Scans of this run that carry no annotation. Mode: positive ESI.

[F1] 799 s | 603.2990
- Big peaks (above 25% of base peak): 247.1395 385.9580 483.3651 501.4385 522.3603 541.4971 542.4955 543.4874 574.2618 585.5123

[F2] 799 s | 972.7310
- Big peaks (above 25% of base peak): 972.7210
- Mid-size peaks (5-25%): 227.2016
- Small peaks (below 5%): 228.1951 228.2065 359.2747

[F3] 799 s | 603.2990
- Big peaks (above 25% of base peak): 141.0961 186.1091 205.1167 313.0982 348.3349 390.3400 414.0658 435.3065 483.3715 567.4012

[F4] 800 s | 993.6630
- Big peaks (above 25% of base peak): 416.2666 520.5011 575.4733 661.9913 786.5626 791.4152 837.0765 858.2917

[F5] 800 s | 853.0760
- Big peaks (above 25% of base peak): 853.0785
- Mid-size peaks (5-25%): 337.2883
- Small peaks (below 5%): 356.0748 371.1009 371.1175 372.1076 408.2886 621.4568 641.4150 835.1022

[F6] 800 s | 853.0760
- Big peaks (above 25% of base peak): 853.0820
- Mid-size peaks (5-25%): 821.4143
- Small peaks (below 5%): 111.1199 174.1270 281.0494 297.0824 371.1048 425.2088 441.2985 445.1328

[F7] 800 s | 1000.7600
- Big peaks (above 25% of base peak): 1000.7540
- Mid-size peaks (5-25%): 227.2119
- Small peaks (below 5%): 97.0675 227.1967 283.2637 359.2810 636.4534 703.9962 906.1276 907.3818

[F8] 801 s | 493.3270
- Big peaks (above 25% of base peak): 327.2540
- Mid-size peaks (5-25%): 328.2663 341.1461 452.3735
- Small peaks (below 5%): 127.1147 327.2766 328.2403 335.1391

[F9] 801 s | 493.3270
- Big peaks (above 25% of base peak): 327.2537 328.2600
- Mid-size peaks (5-25%): 349.2393 350.2279 493.3214
- Small peaks (below 5%): 89.0612 350.2464 453.3367

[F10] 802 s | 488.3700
- Big peaks (above 25% of base peak): 327.2540
- Mid-size peaks (5-25%): 99.1247 328.2484 328.2645 488.3652
- Small peaks (below 5%): 201.1456 448.3695

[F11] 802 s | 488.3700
- Big peaks (above 25% of base peak): 327.2534 327.2648 328.2575 448.3857 488.3682
- Mid-size peaks (5-25%): 99.1178 135.0834 165.0960 251.0554 442.2110

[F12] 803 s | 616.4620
- Big peaks (above 25% of base peak): 327.2574
- Mid-size peaks (5-25%): 130.0655 201.1096 328.2537
- Small peaks (below 5%): 129.0542 129.0609

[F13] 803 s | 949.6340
- Big peaks (above 25% of base peak): 949.6248
- Small peaks (below 5%): 208.8467 238.1665 464.0793 742.4971 864.6472 889.3277 898.7669 904.7825 911.6473

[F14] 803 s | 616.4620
- Big peaks (above 25% of base peak): 327.2527
- Mid-size peaks (5-25%): 111.0448 201.1090 328.2600
- Small peaks (below 5%): 129.0519 535.3947

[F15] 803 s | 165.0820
- Big peaks (above 25% of base peak): 124.0882
- Mid-size peaks (5-25%): 83.0625 95.0912 106.0588 121.0649 123.0473 123.0827 124.1158 148.0903 150.0224

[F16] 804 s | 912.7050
- Big peaks (above 25% of base peak): 912.7033
- Mid-size peaks (5-25%): 227.2010
- Small peaks (below 5%): 99.0845 227.2111 228.2117 271.2249 407.2924 596.3873 621.4404 806.5123

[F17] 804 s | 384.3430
- Big peaks (above 25% of base peak): 133.1043 163.1491 183.1144 195.0929 273.1152 302.2589 314.2650 343.2206 344.1461 344.2348

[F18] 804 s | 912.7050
- Big peaks (above 25% of base peak): 912.6956
- Mid-size peaks (5-25%): 227.2020
- Small peaks (below 5%): 228.2026 272.1732 599.6359 626.4665 685.9335 742.6532 796.4448 895.2915

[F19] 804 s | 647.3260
- Big peaks (above 25% of base peak): 97.1086 181.0801 211.0985 321.1137 409.2573 420.3466 518.0179 546.4507 587.5035 596.1371

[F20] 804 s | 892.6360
- Big peaks (above 25% of base peak): 892.6359
- Small peaks (below 5%): 151.1118 233.1185 243.1598 302.1769 387.2402 426.7848 545.3721 571.4119 660.4820

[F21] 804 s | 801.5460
- Big peaks (above 25% of base peak): 801.5546
- Mid-size peaks (5-25%): 154.1225 195.0613 339.1464 457.2362 478.2836 553.3063 573.5120 708.6931 745.7067

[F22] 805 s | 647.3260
- Big peaks (above 25% of base peak): 175.1481 205.1820 228.1966 270.2089 275.2661 398.2384 467.8491 474.4537 601.5166 644.8028

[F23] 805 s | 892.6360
- Big peaks (above 25% of base peak): 157.1156 266.1656 550.3877 721.0143 739.4796 751.4182 774.5511 775.6426 851.6067 865.4850

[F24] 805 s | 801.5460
- Big peaks (above 25% of base peak): 801.5450
- Small peaks (below 5%): 215.1751 599.5005 633.3669 641.4327 672.5696 696.0029 698.2253 765.7885 795.5732

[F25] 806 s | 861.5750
- Big peaks (above 25% of base peak): 861.5734
- Small peaks (below 5%): 173.1146 215.1647 239.1499 441.2999 442.8936 505.3974 598.4131 793.4491 797.5517

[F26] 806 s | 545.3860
- Big peaks (above 25% of base peak): 107.0503 109.1068 121.0969 123.1108 155.1140 245.1544 281.0645 347.3454 509.3314 528.3784

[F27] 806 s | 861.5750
- Big peaks (above 25% of base peak): 861.5725
- Small peaks (below 5%): 215.1411 319.3057 523.3860 710.4438 786.5918 787.5030 822.0074 844.9389 855.8391

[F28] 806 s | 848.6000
- Big peaks (above 25% of base peak): 848.6027
- Mid-size peaks (5-25%): 169.0935
- Small peaks (below 5%): 229.1534 246.1436 369.3197 544.9250 547.7111 579.3461 649.4514 757.5193

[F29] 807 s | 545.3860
- Big peaks (above 25% of base peak): 109.0644 111.1231 153.0974 230.0455 263.1302 365.2664 415.3383 463.4356 505.2946 527.4532

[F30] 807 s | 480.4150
- Big peaks (above 25% of base peak): 270.2424
- Mid-size peaks (5-25%): 100.1080 100.1146 252.2358 256.2273 270.2613 271.2426 441.3061

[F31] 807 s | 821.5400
- Big peaks (above 25% of base peak): 821.5405
- Small peaks (below 5%): 323.1377 506.3486 535.5425 549.0323 565.4677 661.9241 712.3875 720.9601 753.5137

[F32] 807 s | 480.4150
- Big peaks (above 25% of base peak): 252.2366 270.2387 270.2497 441.3056
- Mid-size peaks (5-25%): 100.1110 100.1174 256.1664 256.2280 271.2445 441.2855

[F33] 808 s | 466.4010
- Big peaks (above 25% of base peak): 128.0748 210.1481 224.1640
- Mid-size peaks (5-25%): 100.1207 111.0441 111.0489 125.0652 128.0670 182.1512 210.1607

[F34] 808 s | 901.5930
- Big peaks (above 25% of base peak): 901.5881
- Small peaks (below 5%): 97.0652 173.1131 473.4095 516.3680 548.3280 552.3510 563.3784 741.4363 771.5494

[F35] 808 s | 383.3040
- Big peaks (above 25% of base peak): 81.0742 93.0703 107.0884 111.1213 157.0970 159.1160 165.0493 271.2114 281.1347 365.2163

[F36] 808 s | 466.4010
- Big peaks (above 25% of base peak): 210.1492
- Mid-size peaks (5-25%): 111.0506 124.0741 128.0706 142.0858 182.1535 182.1608 224.1634
- Small peaks (below 5%): 129.0763 196.1689

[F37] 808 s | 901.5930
- Big peaks (above 25% of base peak): 901.5839
- Small peaks (below 5%): 175.1366 234.1708 441.3213 649.4603 665.4599 673.5326 724.5355 841.6275 860.9691

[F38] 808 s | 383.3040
- Big peaks (above 25% of base peak): 77.0458 81.0696 81.0761 133.1053 163.1456 165.0581 215.1646 254.8777 257.1943 335.2172

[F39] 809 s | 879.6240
- Big peaks (above 25% of base peak): 234.1981 310.1940 601.5510 853.5736 879.6119
- Mid-size peaks (5-25%): 185.1190 542.8895 600.9124 607.4168 621.4120

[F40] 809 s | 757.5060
- Big peaks (above 25% of base peak): 757.5118
- Small peaks (below 5%): 101.0613 110.1117 242.2561 479.2752 487.3725 503.1300 633.4719 665.5246 740.3122

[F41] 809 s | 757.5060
- Big peaks (above 25% of base peak): 256.2031 311.1842 394.3168 451.7914 538.9820 550.7785 558.1818 671.2952 715.4731 740.7208

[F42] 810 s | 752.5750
- Big peaks (above 25% of base peak): 227.2017
- Mid-size peaks (5-25%): 228.2004 228.2119

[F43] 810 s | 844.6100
- Big peaks (above 25% of base peak): 181.9571 327.2548 328.2718 349.2738 395.2634 524.3937 527.3676 635.4294 803.4643 828.4532

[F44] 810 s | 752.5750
- Big peaks (above 25% of base peak): 227.2006
- Mid-size peaks (5-25%): 228.2014

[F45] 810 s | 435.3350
- Big peaks (above 25% of base peak): 98.9857
- Mid-size peaks (5-25%): 69.0719 71.0863 91.0550 123.1140 149.1327 179.1174 181.1018 283.0387 393.1888

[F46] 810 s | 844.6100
- Big peaks (above 25% of base peak): 844.6121
- Mid-size peaks (5-25%): 327.2602 527.3545 527.3718 656.4270
- Small peaks (below 5%): 117.0928 445.1487 643.4390 673.4269 739.8731

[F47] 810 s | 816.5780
- Big peaks (above 25% of base peak): 327.2510 527.3616
- Mid-size peaks (5-25%): 327.2697 328.2623 401.2195 528.3582 530.2739 655.4321 656.4249 816.5888

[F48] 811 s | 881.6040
- Big peaks (above 25% of base peak): 881.5984
- Small peaks (below 5%): 133.0868 163.1460 225.1272 281.1811 691.1738 738.5056 782.6696 843.6100 865.0366

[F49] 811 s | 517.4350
- Big peaks (above 25% of base peak): 107.0907 123.0815 309.1210 411.3207 429.4041 459.4157 499.3680
- Mid-size peaks (5-25%): 241.0866 282.2131 460.4076

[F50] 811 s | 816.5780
- Big peaks (above 25% of base peak): 327.2518 527.3641
- Mid-size peaks (5-25%): 201.1168 293.0160 328.2549 401.2196 528.3708 655.4045 656.4161 816.5823

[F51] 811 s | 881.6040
- Big peaks (above 25% of base peak): 881.5954
- Small peaks (below 5%): 133.0839 140.0854 613.2057 630.3324 662.4922 755.5356 780.1962 846.6345 852.6864

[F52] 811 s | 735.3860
- Big peaks (above 25% of base peak): 735.3925
- Mid-size peaks (5-25%): 227.2081
- Small peaks (below 5%): 385.3412 458.4006 467.3682 501.4682 538.4453 636.2802 672.4847 695.4655

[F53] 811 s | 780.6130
- Big peaks (above 25% of base peak): 780.6206
- Mid-size peaks (5-25%): 227.1959 252.1931 496.3354
- Small peaks (below 5%): 222.8770 227.2053 233.1842 521.3561 704.6252 706.5276

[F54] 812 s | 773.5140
- Big peaks (above 25% of base peak): 773.5157
- Mid-size peaks (5-25%): 454.3139
- Small peaks (below 5%): 89.0586 209.1533 231.1601 267.1615 441.3331 445.3292 485.3507 650.3223

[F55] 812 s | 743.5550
- Big peaks (above 25% of base peak): 175.1359 304.1878 305.0497 386.4653 407.2993 420.1695 477.3565 641.4290 725.6312 726.7240

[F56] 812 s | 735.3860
- Big peaks (above 25% of base peak): 735.3959
- Small peaks (below 5%): 176.1458 227.2016 363.3316 585.9130 590.5023 593.3317 627.6090 676.5284 690.2477

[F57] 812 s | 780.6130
- Big peaks (above 25% of base peak): 227.2059 780.6201
- Mid-size peaks (5-25%): 133.1057 152.1169 496.3238 511.4165 567.3954 592.4897 593.5030 610.5054

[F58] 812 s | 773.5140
- Big peaks (above 25% of base peak): 773.5179
- Mid-size peaks (5-25%): 114.0682 255.2136 283.2015 383.3751 485.3510 563.6639 587.4176 659.4771
- Small peaks (below 5%): 415.1292

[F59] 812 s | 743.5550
- Big peaks (above 25% of base peak): 137.1118 175.1384 217.1259 234.1865 305.2281 407.3170 421.3631 497.3819 609.5153 708.5468

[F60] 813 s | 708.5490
- Big peaks (above 25% of base peak): 227.2021
- Mid-size peaks (5-25%): 228.2021

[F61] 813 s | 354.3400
- Big peaks (above 25% of base peak): 93.0710 101.0593 102.0913 111.1210 130.1200 142.1230 150.0659 172.1703 209.1288 335.3203

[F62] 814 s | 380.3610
- Big peaks (above 25% of base peak): 298.3107
- Mid-size peaks (5-25%): 299.3118
- Small peaks (below 5%): 299.3245

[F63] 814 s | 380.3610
- Big peaks (above 25% of base peak): 298.3107
- Mid-size peaks (5-25%): 299.3152

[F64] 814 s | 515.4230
- Big peaks (above 25% of base peak): 95.0843 119.0775 132.0812 177.1605 207.0692 231.1465 233.1038 244.1228 300.2000 457.4032

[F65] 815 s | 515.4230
- Big peaks (above 25% of base peak): 147.1220 162.0947 189.1600 336.7615 413.4176 471.3522 476.3761 487.4454 487.4619 488.3949

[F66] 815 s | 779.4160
- Big peaks (above 25% of base peak): 779.4203
- Mid-size peaks (5-25%): 496.3247
- Small peaks (below 5%): 157.1298 225.1947 252.2047 492.4288 511.3949 659.4791 709.5715 762.5835

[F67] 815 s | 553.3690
- Big peaks (above 25% of base peak): 313.1790
- Mid-size peaks (5-25%): 109.0938 263.2009 314.1815 314.1962
- Small peaks (below 5%): 167.0527 171.1356 175.1027 320.2658

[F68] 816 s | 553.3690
- Big peaks (above 25% of base peak): 313.1800
- Mid-size peaks (5-25%): 281.1613 314.1884
- Small peaks (below 5%): 89.0665 263.1957

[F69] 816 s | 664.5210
- Big peaks (above 25% of base peak): 227.2001
- Mid-size peaks (5-25%): 227.2156 228.2028 664.5200

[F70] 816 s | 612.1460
- Big peaks (above 25% of base peak): 281.0535 297.0886 355.0678
- Mid-size peaks (5-25%): 207.0397 223.0683 224.0676 282.0520 313.2850 355.0883 356.0669

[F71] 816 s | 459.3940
- Big peaks (above 25% of base peak): 117.0881 177.1296 214.0845 263.0962 265.1154 277.1941 388.2027 402.2379 442.3304 450.9420

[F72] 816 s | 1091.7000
- Big peaks (above 25% of base peak): 104.1113 496.1029 498.4477 519.2430 560.3987 615.4135 763.5704 955.7465 1030.8383 1072.6228

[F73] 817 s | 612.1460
- Big peaks (above 25% of base peak): 281.0505 282.0523 297.0809 355.0732
- Mid-size peaks (5-25%): 135.1240 207.0358 223.0654 224.0667 356.0795 371.1024

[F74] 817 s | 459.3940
- Big peaks (above 25% of base peak): 93.0668 97.1019 135.0806 196.1403 213.1368 223.1041 296.3336 301.0897 387.2023 416.2432

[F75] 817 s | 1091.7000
- Big peaks (above 25% of base peak): 1091.6958
- Mid-size peaks (5-25%): 109.0998 311.2013 760.5760 792.5265 800.8398 939.8984 1010.9553 1046.9307

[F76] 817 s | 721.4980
- Big peaks (above 25% of base peak): 121.0676 183.1272 349.1579 540.5400 552.9044 563.5140 607.2264 623.5320 647.8632 702.6050

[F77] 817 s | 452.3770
- Big peaks (above 25% of base peak): 100.0409 182.1214
- Mid-size peaks (5-25%): 128.0726 169.1288 200.1324 348.1240 435.3640
- Small peaks (below 5%): 89.0594 95.0513 133.0529

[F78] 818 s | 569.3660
- Big peaks (above 25% of base peak): 133.0831 133.0930 147.0507 177.1088 221.1351 221.1457 237.1075 327.2015 371.2191 464.3492

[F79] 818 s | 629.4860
- Big peaks (above 25% of base peak): 467.4085 629.4799
- Mid-size peaks (5-25%): 111.0487 149.1386 153.0873 385.2555 413.2943 522.4713 611.5013 627.4393

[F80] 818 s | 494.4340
- Big peaks (above 25% of base peak): 270.2408
- Mid-size peaks (5-25%): 100.1129 111.1216 125.0277 140.1482 152.1579 170.1619 252.2364 271.2445 298.2650

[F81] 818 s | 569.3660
- Big peaks (above 25% of base peak): 97.0975 106.9643 133.0874 143.0924 211.1727 221.1503 371.2266 443.2466
- Mid-size peaks (5-25%): 161.0879 195.1192

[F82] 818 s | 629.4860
- Big peaks (above 25% of base peak): 133.0858 230.1688 394.4252 415.2515 423.2674 499.1147 541.4974 545.4998 559.4747 612.4665

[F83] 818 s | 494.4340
- Big peaks (above 25% of base peak): 270.2454
- Mid-size peaks (5-25%): 100.1131 153.1279 252.2342 271.2405 271.2551 280.2688 298.2744 413.1368 454.3723

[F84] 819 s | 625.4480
- Big peaks (above 25% of base peak): 263.2504 283.2429 285.2424 317.7703 355.2570 357.2847 375.2473 523.4895 545.4888 561.5095

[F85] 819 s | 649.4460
- Big peaks (above 25% of base peak): 211.1050 310.2453 337.2797 389.2579 449.2917 468.4135 587.5630 608.4283 631.5497 632.5788

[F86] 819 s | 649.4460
- Big peaks (above 25% of base peak): 149.1286 283.1799 357.1772 397.0792 423.2028 439.3829 466.3827 587.5256 630.5485 632.6216

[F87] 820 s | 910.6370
- Big peaks (above 25% of base peak): 415.3101 415.3245 910.6242
- Mid-size peaks (5-25%): 141.1006 349.2716 361.3154 387.2831 397.2935 416.3164 883.5879

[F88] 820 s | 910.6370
- Big peaks (above 25% of base peak): 415.3073 910.6373
- Mid-size peaks (5-25%): 387.2693 397.2882 398.3068 401.2801 415.2873 416.3063 714.5573 836.9127

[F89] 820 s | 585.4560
- Big peaks (above 25% of base peak): 585.4575
- Mid-size peaks (5-25%): 91.0540 133.0895 181.1209 313.2724 372.2427 417.3767 545.3799 568.4706 570.1310

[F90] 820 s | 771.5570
- Big peaks (above 25% of base peak): 771.5657
- Mid-size peaks (5-25%): 59.0495 117.0932 137.1356 276.2018 345.2480 439.2993 566.3553 724.5341 727.4409

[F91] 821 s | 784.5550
- Big peaks (above 25% of base peak): 117.0992 175.1404 175.1472 186.1196 209.1311 273.2026 491.4447 520.7943 706.5067 784.5515

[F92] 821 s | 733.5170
- Big peaks (above 25% of base peak): 733.5235
- Mid-size peaks (5-25%): 137.1107 463.3258 587.5033 651.4172
- Small peaks (below 5%): 264.1906 382.1884 413.2875 540.3469 640.5652

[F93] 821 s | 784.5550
- Big peaks (above 25% of base peak): 115.0784 175.1411 186.1208 215.1314 359.0717 367.2161 515.4034 720.4816 725.7304 756.4828

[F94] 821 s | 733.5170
- Big peaks (above 25% of base peak): 192.1218 299.1628 507.4483 533.3920 543.4809 563.5412 604.9117 612.5720 673.5659 689.5154

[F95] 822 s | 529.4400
- Big peaks (above 25% of base peak): 74.0986 110.0986 125.1281 163.1510 237.1822 295.1814 400.9867 472.3640 484.3747 488.3990

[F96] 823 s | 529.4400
- Big peaks (above 25% of base peak): 123.1242 132.0789 281.2307 295.1749 488.4079 488.4286 488.9916 489.3292 489.4077
- Mid-size peaks (5-25%): 196.2125

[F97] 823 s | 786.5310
- Big peaks (above 25% of base peak): 786.5366
- Small peaks (below 5%): 124.0840 375.0320 463.3142 503.4024 548.2886 559.4693 670.4745 720.6437 730.3071

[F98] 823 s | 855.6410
- Big peaks (above 25% of base peak): 855.6527
- Mid-size peaks (5-25%): 236.1419 439.3879 479.6990 504.3233 548.3328 740.4860
- Small peaks (below 5%): 115.0745 123.0892 157.0840

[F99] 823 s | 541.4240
- Big peaks (above 25% of base peak): 89.0552 89.0626 133.0876 186.1396 247.2177 253.2023 427.2657 441.7960 445.3273 524.3193

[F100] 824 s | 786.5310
- Big peaks (above 25% of base peak): 786.5350
- Small peaks (below 5%): 121.1093 258.1259 499.4787 509.6527 528.3719 569.1531 584.4363 665.5403 741.4377

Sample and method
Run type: blank
Title: CoverCrop RootExudates LCMS/MS DDA
Keywords: cover crops
Accession: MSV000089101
